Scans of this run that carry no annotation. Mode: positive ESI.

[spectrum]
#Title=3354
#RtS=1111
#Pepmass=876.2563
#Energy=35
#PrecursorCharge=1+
m/e|Rel. Int.
351.022|0.182
369.008|0.604
439.188|0.041
530.516|0.173
531.131|1.000
652.094|0.080
713.766|0.031
801.096|0.035

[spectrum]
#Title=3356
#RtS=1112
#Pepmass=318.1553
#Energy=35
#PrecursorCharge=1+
m/e|Rel. Int.
112.122|0.032
144.097|0.338
157.132|0.212
175.129|1.000
201.245|0.057
240.227|0.056
258.180|0.284
259.260|0.049
283.012|0.033
300.162|0.910
301.253|0.861

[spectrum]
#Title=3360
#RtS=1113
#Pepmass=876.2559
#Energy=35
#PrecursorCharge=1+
m/e|Rel. Int.
351.087|0.100
369.047|0.522
531.053|1.000
636.365|0.030
713.727|0.035
718.297|0.050
744.745|0.036
754.300|0.032
801.673|0.042
844.967|0.035

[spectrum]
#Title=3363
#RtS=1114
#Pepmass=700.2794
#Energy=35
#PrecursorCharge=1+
m/e|Rel. Int.
234.918|1.000
271.213|0.061
323.270|0.083
341.148|0.748
357.988|0.081
358.848|0.052
519.882|0.078
520.691|0.071
535.107|0.052
543.229|0.051
548.427|0.138
669.330|0.071
681.853|0.202
686.604|0.154

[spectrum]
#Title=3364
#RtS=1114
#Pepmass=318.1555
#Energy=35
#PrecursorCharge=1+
m/e|Rel. Int.
144.166|0.292
157.204|0.236
158.130|0.512
175.136|1.000
201.184|0.052
239.194|0.045
240.156|0.051
258.145|0.266
259.206|0.049
300.165|0.935
301.199|0.722

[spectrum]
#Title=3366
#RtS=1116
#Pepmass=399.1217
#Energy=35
m/e|Rel. Int.
160.107|0.280
237.036|1.000
279.077|0.040

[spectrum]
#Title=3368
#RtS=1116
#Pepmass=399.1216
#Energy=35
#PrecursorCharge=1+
m/e|Rel. Int.
160.159|0.283
237.036|1.000

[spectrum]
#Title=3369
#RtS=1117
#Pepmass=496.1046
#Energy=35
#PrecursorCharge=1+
m/e|Rel. Int.
281.135|0.089
310.256|0.099
351.141|0.117
375.262|0.302
382.259|0.080
383.474|0.205
397.903|0.179
398.845|0.359
405.791|0.163
468.132|0.148
468.848|0.154
478.193|0.254
479.213|1.000
486.809|0.138

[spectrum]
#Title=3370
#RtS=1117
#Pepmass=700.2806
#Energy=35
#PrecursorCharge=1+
m/e|Rel. Int.
204.983|0.088
234.949|0.640
310.959|0.086
323.114|0.231
341.192|1.000
370.857|0.092
479.315|0.122
519.969|0.112
544.146|0.091
548.818|0.192
568.451|0.084
604.843|0.138
679.120|0.137
682.585|0.190

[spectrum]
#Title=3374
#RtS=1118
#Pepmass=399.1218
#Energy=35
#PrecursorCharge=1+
m/e|Rel. Int.
160.175|0.272
237.134|1.000

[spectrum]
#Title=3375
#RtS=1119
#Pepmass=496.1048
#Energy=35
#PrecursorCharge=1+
m/e|Rel. Int.
160.962|0.096
223.211|0.065
282.093|0.052
302.148|0.046
339.366|0.036
347.919|0.036
351.203|0.191
363.236|0.074
374.859|0.152
398.897|0.695
416.192|0.097
433.878|0.038
478.119|0.430
479.137|1.000

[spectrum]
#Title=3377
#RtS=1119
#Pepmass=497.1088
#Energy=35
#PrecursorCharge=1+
m/e|Rel. Int.
160.047|0.151
236.940|0.197
271.289|0.127
305.049|0.074
367.450|0.179
373.988|0.095
374.980|0.201
392.425|0.070
400.000|0.145
452.113|0.076
479.275|1.000
480.460|0.131
482.376|0.078
485.994|0.232

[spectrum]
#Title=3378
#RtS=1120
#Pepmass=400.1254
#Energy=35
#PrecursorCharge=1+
m/e|Rel. Int.
160.035|0.210
161.041|0.256
237.014|0.526
238.032|1.000
279.069|0.046
280.166|0.070
346.036|0.048
383.118|0.049

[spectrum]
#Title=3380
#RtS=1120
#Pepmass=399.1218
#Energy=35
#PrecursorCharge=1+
m/e|Rel. Int.
160.145|0.275
237.058|1.000
279.068|0.033

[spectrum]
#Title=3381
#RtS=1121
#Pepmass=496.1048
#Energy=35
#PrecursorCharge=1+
m/e|Rel. Int.
266.934|0.071
279.240|0.036
375.050|0.171
383.113|0.096
399.058|0.216
414.796|0.078
423.884|0.037
452.049|0.055
479.076|1.000

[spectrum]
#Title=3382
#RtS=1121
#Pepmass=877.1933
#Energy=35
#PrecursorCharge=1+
m/e|Rel. Int.
369.137|0.414
530.986|0.915
652.163|0.663
707.883|0.602
731.716|0.757
743.349|0.316
802.830|0.762
803.806|0.469
807.266|1.000
824.892|0.563
826.708|0.612
828.221|0.729
835.048|0.625
857.213|0.432

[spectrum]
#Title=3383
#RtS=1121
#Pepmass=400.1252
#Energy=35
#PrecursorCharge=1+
m/e|Rel. Int.
160.166|0.205
161.184|0.280
237.079|0.533
238.087|1.000
279.328|0.041
280.235|0.107
382.075|0.042

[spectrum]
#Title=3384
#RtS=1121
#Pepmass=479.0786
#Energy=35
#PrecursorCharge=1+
m/e|Rel. Int.
160.194|0.296
237.021|0.761
398.219|0.064
398.970|1.000

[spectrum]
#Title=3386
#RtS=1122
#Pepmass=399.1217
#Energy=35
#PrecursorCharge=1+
m/e|Rel. Int.
160.192|0.277
237.022|1.000

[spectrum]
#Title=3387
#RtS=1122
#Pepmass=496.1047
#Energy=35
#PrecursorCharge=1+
m/e|Rel. Int.
291.215|0.043
317.303|0.166
375.224|0.538
398.892|0.996
401.985|0.179
415.712|0.071
431.970|0.111
478.403|1.000
479.119|0.761

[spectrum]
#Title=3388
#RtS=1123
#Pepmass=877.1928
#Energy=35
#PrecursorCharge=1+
m/e|Rel. Int.
287.225|0.297
621.171|0.422
720.192|0.261
725.431|0.294
762.888|0.464
768.546|0.536
774.364|0.654
797.572|0.354
802.477|0.232
807.098|1.000
824.510|0.440
825.516|0.256
835.114|0.426
867.624|0.256

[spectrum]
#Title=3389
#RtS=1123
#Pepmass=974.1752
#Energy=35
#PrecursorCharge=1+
m/e|Rel. Int.
955.391|0.655
958.711|1.000

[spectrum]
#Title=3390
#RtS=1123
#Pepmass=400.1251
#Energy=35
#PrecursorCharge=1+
m/e|Rel. Int.
160.118|0.200
237.078|0.495
238.064|1.000
271.019|0.036
279.145|0.038
280.187|0.083
345.985|0.059
382.013|0.062

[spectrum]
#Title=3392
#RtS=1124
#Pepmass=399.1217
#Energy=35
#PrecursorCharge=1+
m/e|Rel. Int.
160.124|0.275
237.075|1.000

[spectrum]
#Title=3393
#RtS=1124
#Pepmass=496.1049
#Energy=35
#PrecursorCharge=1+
m/e|Rel. Int.
191.172|0.123
268.111|0.099
347.192|0.095
349.307|0.128
355.414|0.081
365.262|0.138
374.968|0.303
396.200|0.092
398.889|1.000
421.464|0.090
450.482|0.228
478.170|0.161
478.872|0.736
479.474|0.480

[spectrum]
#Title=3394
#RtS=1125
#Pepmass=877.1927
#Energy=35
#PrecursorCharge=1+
m/e|Rel. Int.
495.020|0.367
501.152|0.615
530.684|0.653
617.242|0.388
712.728|0.539
715.359|0.469
722.562|0.364
735.663|0.846
792.931|0.979
795.537|0.837
806.890|0.643
809.710|0.539
834.799|0.618
852.534|1.000

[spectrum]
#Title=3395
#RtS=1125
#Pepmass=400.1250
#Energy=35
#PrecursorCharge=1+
m/e|Rel. Int.
160.057|0.206
161.137|0.266
236.994|0.392
238.109|1.000
248.120|0.042
271.065|0.131
280.023|0.097
382.466|0.045
383.216|0.041

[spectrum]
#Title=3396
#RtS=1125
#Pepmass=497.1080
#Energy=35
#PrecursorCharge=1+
m/e|Rel. Int.
160.063|0.172
333.206|0.149
339.058|0.218
354.887|0.354
375.092|0.647
399.917|1.000
419.267|0.138
433.465|0.213
436.368|0.112
439.273|0.158
478.275|0.225
479.096|0.753
480.177|0.409
481.204|0.235

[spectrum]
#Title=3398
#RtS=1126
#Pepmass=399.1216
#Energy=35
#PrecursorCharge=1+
m/e|Rel. Int.
160.101|0.281
237.025|1.000

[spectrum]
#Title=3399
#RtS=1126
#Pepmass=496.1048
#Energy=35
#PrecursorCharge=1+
m/e|Rel. Int.
219.061|0.072
229.129|0.099
341.881|0.305
367.414|0.179
375.339|0.213
398.971|0.690
415.964|0.228
431.073|0.283
448.063|0.085
455.095|0.210
476.160|0.154
478.522|0.950
479.212|1.000
479.866|0.234

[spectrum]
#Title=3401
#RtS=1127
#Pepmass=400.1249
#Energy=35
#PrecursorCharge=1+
m/e|Rel. Int.
160.119|0.179
223.131|0.078
237.147|0.612
238.198|1.000
270.956|0.381
279.022|0.045
280.095|0.090
325.131|0.054
346.225|0.049
364.151|0.037
382.173|0.030
383.099|0.039

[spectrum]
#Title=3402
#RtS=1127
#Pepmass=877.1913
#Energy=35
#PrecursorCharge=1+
m/e|Rel. Int.
531.012|0.179
612.702|0.165
717.962|0.235
764.411|0.245
765.384|0.186
778.468|0.153
797.948|0.521
798.708|0.189
811.238|0.304
815.594|0.217
819.479|0.162
820.604|0.501
835.176|1.000
857.625|0.145

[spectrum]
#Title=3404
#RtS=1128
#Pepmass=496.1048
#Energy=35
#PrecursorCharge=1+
m/e|Rel. Int.
229.199|0.057
375.077|0.277
399.153|0.087
416.056|0.076
422.825|0.197
425.663|0.044
435.847|0.131
439.151|0.063
452.046|0.133
465.974|0.122
468.379|0.109
471.348|0.087
473.873|0.128
479.118|1.000

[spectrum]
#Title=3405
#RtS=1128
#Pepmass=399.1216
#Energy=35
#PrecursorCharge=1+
m/e|Rel. Int.
160.123|0.281
237.157|1.000
279.071|0.036

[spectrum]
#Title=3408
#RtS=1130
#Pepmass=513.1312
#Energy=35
m/e|Rel. Int.
221.086|0.232
253.253|0.606
269.104|0.427
351.194|0.964
363.197|0.235
378.976|0.443
396.315|1.000
414.804|0.450
415.696|0.634
437.192|0.363
449.188|0.243
494.142|0.236
495.084|0.518
504.539|0.593

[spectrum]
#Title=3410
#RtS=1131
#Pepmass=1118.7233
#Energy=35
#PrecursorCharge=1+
m/e|Rel. Int.
487.532|0.515
531.173|0.206
745.676|1.000
1081.243|0.666

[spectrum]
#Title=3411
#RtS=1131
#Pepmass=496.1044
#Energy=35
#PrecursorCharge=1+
m/e|Rel. Int.
271.262|0.139
315.140|0.058
357.231|0.033
375.199|0.313
385.303|0.099
398.914|0.452
408.730|0.065
410.827|0.037
418.353|0.091
437.352|0.112
445.218|0.049
478.398|0.402
479.198|1.000
480.909|0.102

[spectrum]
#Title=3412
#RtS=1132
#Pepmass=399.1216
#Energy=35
m/e|Rel. Int.
160.111|0.264
237.039|1.000
279.124|0.070

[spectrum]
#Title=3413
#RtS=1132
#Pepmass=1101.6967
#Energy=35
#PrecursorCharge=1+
m/e|Rel. Int.
485.271|0.183
486.193|0.067
504.318|0.031
514.208|0.031
598.475|0.033
607.262|0.071
647.264|0.307
665.265|1.000
891.426|0.068
892.373|0.048
970.436|0.047
988.412|0.051
1043.394|0.177
1083.519|0.300

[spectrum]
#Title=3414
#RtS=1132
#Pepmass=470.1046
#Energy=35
m/e|Rel. Int.
162.113|0.233
323.988|1.000

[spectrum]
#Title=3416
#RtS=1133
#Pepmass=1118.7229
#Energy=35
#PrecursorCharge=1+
m/e|Rel. Int.
486.136|0.659
502.245|0.319
609.661|0.840
764.076|0.088
884.538|0.225
1039.590|0.172
1069.156|0.589
1077.323|1.000

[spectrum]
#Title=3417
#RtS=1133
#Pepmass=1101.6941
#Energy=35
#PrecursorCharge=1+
m/e|Rel. Int.
339.213|0.044
485.286|0.163
486.212|0.075
504.325|0.039
607.241|0.089
632.282|0.039
647.215|0.298
665.348|1.000
891.401|0.074
892.350|0.064
970.581|0.052
988.520|0.044
1043.448|0.172
1083.555|0.258

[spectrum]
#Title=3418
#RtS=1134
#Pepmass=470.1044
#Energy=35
m/e|Rel. Int.
162.076|0.236
323.994|1.000

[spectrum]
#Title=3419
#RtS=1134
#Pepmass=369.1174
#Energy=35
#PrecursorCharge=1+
m/e|Rel. Int.
175.128|0.045
177.108|0.106
207.072|1.000
291.186|0.034
351.049|0.267

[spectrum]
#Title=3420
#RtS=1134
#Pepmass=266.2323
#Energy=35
m/e|Rel. Int.
104.115|0.047
163.120|0.047
166.122|0.090
167.130|0.076
174.048|0.146
202.094|0.684
203.144|0.065
221.093|0.048
238.016|1.000
239.011|0.046
248.220|0.045
249.134|0.070
250.302|0.102
251.126|0.174

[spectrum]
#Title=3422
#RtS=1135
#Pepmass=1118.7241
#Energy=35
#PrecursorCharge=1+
m/e|Rel. Int.
657.246|1.000
981.408|0.962

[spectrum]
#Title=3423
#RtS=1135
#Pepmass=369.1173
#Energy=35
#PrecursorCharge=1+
m/e|Rel. Int.
145.109|0.034
175.051|0.057
177.106|0.541
207.163|1.000
351.031|0.264

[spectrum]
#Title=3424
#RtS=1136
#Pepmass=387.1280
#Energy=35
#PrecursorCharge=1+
m/e|Rel. Int.
369.011|1.000

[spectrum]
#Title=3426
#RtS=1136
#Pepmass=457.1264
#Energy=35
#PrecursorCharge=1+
m/e|Rel. Int.
277.139|0.047
295.087|1.000
319.162|0.034
337.090|0.076
361.106|0.185
373.067|0.050
403.011|0.172
421.148|0.084
438.990|0.568

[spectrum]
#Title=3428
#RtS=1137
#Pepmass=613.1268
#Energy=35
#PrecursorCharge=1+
m/e|Rel. Int.
409.936|1.000
450.197|0.047
451.175|0.038

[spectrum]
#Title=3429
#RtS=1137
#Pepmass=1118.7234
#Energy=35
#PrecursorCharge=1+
m/e|Rel. Int.
423.878|0.243
664.932|0.090
877.349|0.109
892.399|0.169
927.245|0.257
953.701|0.369
1057.966|0.725
1092.938|1.000
1098.426|0.294
1100.100|0.475

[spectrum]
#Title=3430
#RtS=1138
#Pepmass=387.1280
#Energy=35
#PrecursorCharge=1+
m/e|Rel. Int.
369.008|1.000

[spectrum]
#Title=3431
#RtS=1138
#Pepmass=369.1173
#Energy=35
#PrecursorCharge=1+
m/e|Rel. Int.
175.008|0.048
177.070|0.359
207.071|1.000
351.101|0.250

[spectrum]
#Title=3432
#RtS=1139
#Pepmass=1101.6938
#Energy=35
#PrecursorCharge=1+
m/e|Rel. Int.
391.259|0.049
485.319|0.207
486.333|0.096
504.364|0.044
607.272|0.088
647.365|0.255
665.270|1.000
745.343|0.040
891.481|0.064
892.300|0.045
970.529|0.048
988.519|0.045
1043.465|0.199
1083.676|0.327

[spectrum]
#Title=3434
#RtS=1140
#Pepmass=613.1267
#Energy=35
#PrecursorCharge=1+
m/e|Rel. Int.
409.979|1.000

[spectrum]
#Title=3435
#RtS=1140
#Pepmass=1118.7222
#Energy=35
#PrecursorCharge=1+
m/e|Rel. Int.
488.469|0.175
857.017|1.000
931.365|0.367
1086.806|0.175

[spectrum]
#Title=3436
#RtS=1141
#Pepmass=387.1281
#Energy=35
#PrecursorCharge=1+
m/e|Rel. Int.
207.226|0.036
369.116|1.000

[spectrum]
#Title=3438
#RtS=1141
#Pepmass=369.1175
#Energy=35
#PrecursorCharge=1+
m/e|Rel. Int.
175.007|0.049
207.057|1.000
351.102|0.241

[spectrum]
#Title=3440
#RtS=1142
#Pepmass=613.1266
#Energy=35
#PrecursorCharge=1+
m/e|Rel. Int.
398.284|0.042
399.276|0.054
400.298|0.038
409.960|1.000
450.178|0.056
451.189|0.049

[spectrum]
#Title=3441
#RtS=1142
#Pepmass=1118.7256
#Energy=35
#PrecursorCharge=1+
m/e|Rel. Int.
550.249|0.145
917.161|1.000
956.344|0.226
986.614|0.133
1051.049|0.832
1100.179|0.352

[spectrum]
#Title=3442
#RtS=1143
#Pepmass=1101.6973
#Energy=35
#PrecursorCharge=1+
m/e|Rel. Int.
339.182|0.061
391.263|0.037
485.290|0.183
486.319|0.068
504.369|0.040
607.408|0.058
632.409|0.041
647.257|0.281
665.226|1.000
891.421|0.071
892.439|0.048
970.566|0.065
1043.417|0.162
1083.615|0.321

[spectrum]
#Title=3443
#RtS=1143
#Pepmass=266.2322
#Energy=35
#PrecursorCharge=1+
m/e|Rel. Int.
166.148|0.102
167.154|0.089
174.068|0.074
196.952|0.033
202.115|0.429
202.909|0.033
223.050|0.077
238.026|1.000
249.956|0.055
250.934|0.245

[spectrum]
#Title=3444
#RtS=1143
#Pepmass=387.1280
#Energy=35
m/e|Rel. Int.
206.934|0.049
221.203|0.031
258.133|0.053
341.213|0.036
351.129|0.032
352.259|0.031
369.146|1.000

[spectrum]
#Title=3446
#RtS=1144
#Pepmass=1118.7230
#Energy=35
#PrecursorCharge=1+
m/e|Rel. Int.
793.089|0.471
810.818|1.000
828.332|0.423
1090.524|0.156

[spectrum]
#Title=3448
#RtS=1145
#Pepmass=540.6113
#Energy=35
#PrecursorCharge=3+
m/e|Rel. Int.
360.171|0.593
363.231|0.347
377.716|0.893
381.535|0.288
472.152|0.322
481.007|0.421
495.876|0.707
497.341|0.583
505.417|0.521
508.621|0.514
522.283|0.686
529.749|0.315
689.488|0.557
736.270|1.000

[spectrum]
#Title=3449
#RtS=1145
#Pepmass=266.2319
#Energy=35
m/e|Rel. Int.
138.047|0.038
166.023|0.080
167.030|0.110
194.898|0.045
202.110|0.825
203.081|0.041
221.206|0.038
223.069|0.047
225.147|0.038
230.157|0.046
238.069|1.000
249.156|0.313
250.247|0.069
251.040|0.241

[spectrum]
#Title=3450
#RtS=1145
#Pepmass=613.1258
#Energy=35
m/e|Rel. Int.
367.397|0.068
368.365|0.062
398.284|0.208
399.290|0.330
400.261|0.323
410.030|1.000
437.227|0.062
448.153|0.340
449.244|0.108
450.268|0.301
451.239|0.420
580.302|0.253
594.365|0.063
595.349|0.090

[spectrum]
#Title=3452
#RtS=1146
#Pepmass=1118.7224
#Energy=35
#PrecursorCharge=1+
m/e|Rel. Int.
423.048|0.148
681.402|0.310
979.832|0.246
1092.708|1.000

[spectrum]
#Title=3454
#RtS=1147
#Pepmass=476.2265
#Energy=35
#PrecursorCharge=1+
m/e|Rel. Int.
221.087|0.349
417.098|1.000

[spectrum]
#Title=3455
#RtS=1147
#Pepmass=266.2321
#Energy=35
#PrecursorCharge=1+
m/e|Rel. Int.
138.136|0.057
165.995|0.100
167.186|0.085
175.016|0.059
202.149|0.628
223.254|0.059
225.006|0.066
237.941|1.000
238.994|0.094
248.123|0.048
249.112|0.156
250.009|0.122
251.016|0.228

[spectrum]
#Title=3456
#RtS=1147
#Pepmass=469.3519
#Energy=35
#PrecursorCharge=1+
m/e|Rel. Int.
307.115|1.000
320.288|0.301
347.031|0.263
348.179|0.289
351.322|0.597
387.754|0.585
407.362|0.344
426.661|0.671
445.080|0.399
447.027|0.650
450.962|0.459
452.981|0.282
454.202|0.359
460.380|0.769

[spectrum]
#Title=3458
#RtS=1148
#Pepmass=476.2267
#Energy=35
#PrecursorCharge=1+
m/e|Rel. Int.
221.114|0.334
417.098|1.000

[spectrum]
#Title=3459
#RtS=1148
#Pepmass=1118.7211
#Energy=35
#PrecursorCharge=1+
m/e|Rel. Int.
763.650|0.257
838.194|0.302
967.718|0.957
1069.377|0.785
1099.089|1.000
1100.990|0.145

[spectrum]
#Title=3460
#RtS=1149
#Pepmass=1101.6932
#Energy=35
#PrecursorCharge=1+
m/e|Rel. Int.
339.316|0.056
485.341|0.256
486.278|0.084
607.244|0.091
647.265|0.343
664.803|0.096
665.413|1.000
891.395|0.105
892.502|0.099
970.333|0.054
988.507|0.051
1043.537|0.222
1073.526|0.040
1083.562|0.311

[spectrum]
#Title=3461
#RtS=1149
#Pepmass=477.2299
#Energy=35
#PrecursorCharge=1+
m/e|Rel. Int.
221.096|0.286
222.075|0.198
417.084|0.432
418.154|1.000

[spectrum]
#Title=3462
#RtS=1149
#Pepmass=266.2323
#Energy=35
m/e|Rel. Int.
138.126|0.088
165.925|0.164
167.012|0.050
174.062|0.055
175.101|0.041
202.089|0.613
203.070|0.044
222.936|0.113
224.858|0.069
238.012|1.000
239.124|0.061
248.040|0.047
249.275|0.047
251.046|0.299

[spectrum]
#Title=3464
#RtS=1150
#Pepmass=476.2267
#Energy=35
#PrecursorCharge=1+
m/e|Rel. Int.
221.109|0.319
417.109|1.000

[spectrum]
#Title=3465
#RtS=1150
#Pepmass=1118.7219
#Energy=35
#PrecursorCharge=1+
m/e|Rel. Int.
359.167|0.071
619.285|0.637
982.376|0.188
1019.134|1.000
1075.648|0.336

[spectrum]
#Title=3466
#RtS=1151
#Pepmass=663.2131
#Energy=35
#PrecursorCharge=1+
m/e|Rel. Int.
261.121|0.038
321.110|0.362
339.133|1.000
500.398|0.087
501.013|0.854

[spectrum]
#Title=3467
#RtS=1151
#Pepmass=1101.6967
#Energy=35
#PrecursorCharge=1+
m/e|Rel. Int.
339.104|0.069
485.247|0.183
486.213|0.085
504.164|0.041
514.277|0.037
607.405|0.078
647.272|0.359
665.307|1.000
745.279|0.039
891.428|0.065
892.414|0.081
970.513|0.101
1043.517|0.166
1083.616|0.367

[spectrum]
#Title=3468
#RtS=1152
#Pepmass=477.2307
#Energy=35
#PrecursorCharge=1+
m/e|Rel. Int.
221.146|0.392
222.129|0.169
417.124|1.000
418.082|0.974

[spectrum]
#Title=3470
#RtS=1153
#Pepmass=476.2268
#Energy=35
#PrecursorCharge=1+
m/e|Rel. Int.
221.132|0.373
417.042|1.000

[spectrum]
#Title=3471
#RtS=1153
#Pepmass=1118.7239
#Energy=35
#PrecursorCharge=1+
m/e|Rel. Int.
551.333|0.083
597.243|0.085
893.948|0.083
995.476|0.289
1075.779|0.089
1085.982|0.266
1092.807|0.225
1100.860|1.000

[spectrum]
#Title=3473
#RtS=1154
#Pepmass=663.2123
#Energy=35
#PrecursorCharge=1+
m/e|Rel. Int.
261.227|0.033
321.171|0.320
337.886|0.060
339.053|1.000
482.909|0.037
500.963|0.774

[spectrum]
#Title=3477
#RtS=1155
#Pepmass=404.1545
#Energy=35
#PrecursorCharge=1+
m/e|Rel. Int.
151.154|0.186
207.231|0.662
229.154|0.296
248.833|0.227
299.688|0.176
326.753|1.000
369.437|0.296
375.260|0.318
376.211|0.816
386.032|0.591
389.031|0.354
396.290|0.540

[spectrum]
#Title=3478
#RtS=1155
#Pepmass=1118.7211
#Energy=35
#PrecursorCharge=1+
m/e|Rel. Int.
675.461|1.000
833.785|0.987

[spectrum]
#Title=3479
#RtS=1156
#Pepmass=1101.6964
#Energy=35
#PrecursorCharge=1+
m/e|Rel. Int.
339.077|0.048
485.300|0.165
486.244|0.059
504.378|0.039
607.322|0.104
647.380|0.299
665.261|1.000
745.321|0.052
891.346|0.082
892.463|0.052
970.371|0.065
988.492|0.034
1043.485|0.214
1083.638|0.282

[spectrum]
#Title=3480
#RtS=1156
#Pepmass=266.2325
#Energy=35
m/e|Rel. Int.
166.139|0.094
167.133|0.065
174.005|0.082
195.024|0.032
201.962|0.589
203.045|0.058
223.231|0.039
224.997|0.034
230.067|0.033
238.046|1.000
248.082|0.087
249.046|0.565
251.063|0.456

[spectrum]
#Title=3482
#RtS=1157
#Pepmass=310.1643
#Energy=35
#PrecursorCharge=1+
m/e|Rel. Int.
251.117|1.000

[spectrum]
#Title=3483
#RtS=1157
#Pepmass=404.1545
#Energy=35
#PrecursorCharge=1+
m/e|Rel. Int.
207.009|1.000
225.050|0.162
283.235|0.223
302.229|0.409
306.257|0.225
321.938|0.477
386.064|0.827
388.003|0.085
389.231|0.366
396.337|0.226

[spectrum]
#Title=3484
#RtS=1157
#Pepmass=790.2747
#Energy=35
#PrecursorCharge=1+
m/e|Rel. Int.
261.983|0.199
312.775|0.662
339.169|0.299
526.050|0.259
547.072|0.399
628.879|0.824
649.226|0.661
659.419|0.355
660.909|1.000
771.767|0.189
775.148|0.119

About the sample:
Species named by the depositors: Brassica oleracea var. capitata
Acquired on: LTQ-FT (Thermo Fisher Scientific)
Run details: organism: Brassica oleracea var. capitata; tissue: leaf; cultivar: Satsuki Jouou
Project: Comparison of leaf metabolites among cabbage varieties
